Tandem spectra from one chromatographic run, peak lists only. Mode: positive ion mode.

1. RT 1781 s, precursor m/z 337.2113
         m/z            I
=========================
    245.1338          178
    261.1161          158
    263.1953          179
    277.2597          244
    279.0170          230
    291.1541          161
    301.2426          192
    319.2504          999
    320.3084          136
    328.3868          189

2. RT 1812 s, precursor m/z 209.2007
         m/z            I
=========================
    100.1110           42
    121.0081           18
    139.0410          126
    148.9799          999
    149.9417           23
    163.0089           19
    166.9639          545
    182.1483          142
    191.0664          739
    192.0787           15

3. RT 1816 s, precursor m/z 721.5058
         m/z            I
=========================
    119.1171          301
    184.0745          443
    329.9676          284
    357.1451          425
    371.1617          999
    372.1593          304
    469.1956          402
    519.9872          305
    659.8206          322
    684.6740          305

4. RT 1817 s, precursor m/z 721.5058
         m/z            I
=========================
    533.3228          276
    586.1000          383
    595.3597          888
    636.2984          591
    661.5905          876
    663.5049          427
    685.6604          285
    702.5677          480
    703.5956          999
    704.7483          340

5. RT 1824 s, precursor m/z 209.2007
         m/z            I
=========================
    100.1309           32
    123.0876           15
    139.0286          137
    148.9478          999
    151.0603           16
    153.1879           18
    166.9586          562
    167.9426           24
    182.2086          122
    191.0028          969

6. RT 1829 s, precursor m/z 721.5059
         m/z            I
=========================
    585.0814          285
    595.3656          468
    597.4163          216
    636.1685          368
    637.1291          394
    647.3825          393
    661.6191          521
    663.3303          285
    703.3478          999
    704.0414          447

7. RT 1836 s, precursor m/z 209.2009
         m/z            I
=========================
    139.0651          102
    148.9887          999
    149.9725           17
    151.0776           14
    163.1400           23
    166.9514          523
    167.9532           24
    182.1142          153
    191.0121          895
    192.1005           12

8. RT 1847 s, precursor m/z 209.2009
         m/z            I
=========================
    124.0159           21
    139.1067          146
    148.9201          999
    153.1339           16
    164.9547           21
    166.9263          559
    167.9218           18
    182.1711          120
    190.9882          942
    192.1165           17

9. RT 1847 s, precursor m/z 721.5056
         m/z            I
=========================
    100.0870          385
    333.9896          337
    357.1457          470
    371.1634          999
    372.1677          542
    428.1594          323
    428.7855          303
    469.1985          424
    581.4156          316
    595.3443          482

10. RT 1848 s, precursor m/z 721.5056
         m/z            I
=========================
    585.0418          542
    591.3932          253
    595.3340          743
    636.5939          635
    661.2863          999
    663.4030          359
    685.2040          258
    702.8032          554
    703.6467          928
    704.4741          367

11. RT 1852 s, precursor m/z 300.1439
         m/z            I
=========================
     97.1299           86
    121.0352          341
    159.0264          205
    181.0660          456
    199.0067          140
    239.1872          180
    241.2224          230
    242.1724          102
    282.3216          696
    283.2727          999

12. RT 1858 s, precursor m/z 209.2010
         m/z            I
=========================
    100.0501           65
    139.0586          193
    148.9532          979
    149.9155           26
    152.1684           20
    153.1139           19
    165.8154           29
    166.9752          633
    190.9737          999
    191.8214           21

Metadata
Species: Homo sapiens
Instrument: LTQ Velos ETD
This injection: clinical group: undiagnosed disease network participant (proband or relative); method: LC-MS/MS lipidomics positive mode; material: blood plasma
Data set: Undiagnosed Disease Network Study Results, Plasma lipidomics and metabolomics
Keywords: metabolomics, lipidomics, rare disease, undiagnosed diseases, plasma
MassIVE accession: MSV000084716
